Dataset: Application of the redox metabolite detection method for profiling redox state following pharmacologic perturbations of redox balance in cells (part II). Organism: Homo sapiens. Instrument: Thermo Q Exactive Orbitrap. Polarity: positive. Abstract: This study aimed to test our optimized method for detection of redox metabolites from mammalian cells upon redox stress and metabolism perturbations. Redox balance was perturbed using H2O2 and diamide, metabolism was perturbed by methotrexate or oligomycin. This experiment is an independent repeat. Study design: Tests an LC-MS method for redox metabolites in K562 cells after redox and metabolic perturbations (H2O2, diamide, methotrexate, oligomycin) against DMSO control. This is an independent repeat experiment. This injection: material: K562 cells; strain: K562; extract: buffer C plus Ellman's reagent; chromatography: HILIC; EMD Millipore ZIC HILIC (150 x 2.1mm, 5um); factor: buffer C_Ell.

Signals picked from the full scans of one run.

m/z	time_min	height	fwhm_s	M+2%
144.982	2.63	3.4e5	45	-
425.137	2.63	2.8e5	11	-
402.357	2.63	1.9e5	19	-
91.054	2.63	1.6e5	11	-
568.991	2.63	1.5e5	13	-
325.143	2.63	7.8e4	11	-
89.060	2.67	5.5e5	11	-
170.045	2.67	4.7e5	9	-
260.185	2.67	3.3e5	17	-
313.143	2.67	1.9e5	19	-
133.086	2.67	1.8e5	9	-
339.344	2.67	1.7e5	28	-
657.233	2.67	1.4e5	22	-
576.410	2.67	1.3e5	24	-
136.061	2.70	7.1e5	15	-
249.184	2.70	3.9e5	43	-
130.086	2.78	9.0e5	15	-
74.097	2.78	6.9e5	15	-
175.436	2.78	5.0e5	6	-
130.021	2.78	4.9e5	15	-
174.804	2.78	4.4e5	15	-
304.197	2.78	4.3e5	9	-
304.270	2.78	3.6e5	11	-
102.066	2.81	7.6e5	9	-
152.043	2.81	6.7e5	13	-
86.071	2.81	6.5e5	15	-
103.074	2.81	6.4e5	13	-
249.205	2.81	4.1e5	22	-
175.144	2.85	9.4e5	13	-
175.136	2.85	9.1e5	17	-
130.068	2.85	7.3e5	15	-
198.098	2.85	4.6e5	9	-
130.100	2.85	3.1e5	17	-
90.055	2.85	3.0e5	19	-
129.053	2.85	2.6e5	9	-
175.436	2.92	3.6e5	6	-
836.613	2.92	3.1e5	32	-
391.283	2.92	2.9e5	45	-
731.604	2.92	2.4e5	22	-
199.180	2.95	4.6e5	90	-
102.055	2.95	4.5e5	11	-
185.165	2.95	3.0e5	47	-
701.557	2.95	2.8e5	24	-
116.107	2.95	2.8e5	15	-
705.582	2.95	2.7e5	24	-
773.586	2.95	2.2e5	22	-
536.165	2.95	2.2e5	81	-
180.065	2.99	5.8e5	13	-
210.196	2.99	5.4e5	62	-
83.060	2.99	5.3e5	13	-
138.102	2.99	4.4e5	85	-
195.122	2.99	4.2e5	77	-
834.599	2.99	3.6e5	19	-
774.633	2.99	3.4e5	58	-
167.154	2.99	3.3e5	34	-
178.122	2.99	3.2e5	37	-
237.196	2.99	3.1e5	34	-
692.556	2.99	3.0e5	32	-
84.620	2.99	3.0e5	37	-
702.539	2.99	2.9e5	15	-
704.522	2.99	2.6e5	19	-
239.148	2.99	2.5e5	83	-
127.050	2.99	2.0e5	11	-
433.330	2.99	1.9e5	83	-
176.070	2.99	1.6e5	28	-
787.664	2.99	1.5e5	37	-
115.123	2.99	1.3e5	45	-
81.394	2.99	1.3e5	24	-
817.648	2.99	1.2e5	34	-
155.081	3.03	7.3e5	11	-
84.509	3.03	6.5e5	17	-
268.960	3.03	6.0e5	17	-
720.588	3.03	5.7e5	60	-
234.077	3.03	5.6e5	32	-
425.137	3.03	5.5e5	13	-
174.055	3.03	4.9e5	13	-
790.621	3.03	4.9e5	47	-
448.363	3.03	3.2e5	54	-
806.567	3.03	2.9e5	37	-
747.571	3.03	2.9e5	41	-
80.021	3.03	2.8e5	9	-
811.602	3.03	2.7e5	28	-
105.033	3.03	2.4e5	11	-
842.660	3.03	2.2e5	30	-
184.181	3.03	2.2e5	56	-
768.549	3.03	1.8e5	19	-
730.536	3.03	1.8e5	22	-
716.557	3.03	1.7e5	39	-
272.185	3.03	1.7e5	13	-
750.540	3.03	1.7e5	19	-
244.263	3.03	1.5e5	30	-
171.185	3.03	1.5e5	11	-
144.138	3.03	1.5e5	37	-
75.093	3.03	1.5e5	11	-
792.587	3.03	1.4e5	22	-
81.393	3.03	1.0e5	26	-
633.175	3.03	9.3e4	11	-
87.509	3.03	8.2e4	15	-
84.730	3.03	6.3e4	13	-
129.075	3.06	6.5e5	9	-
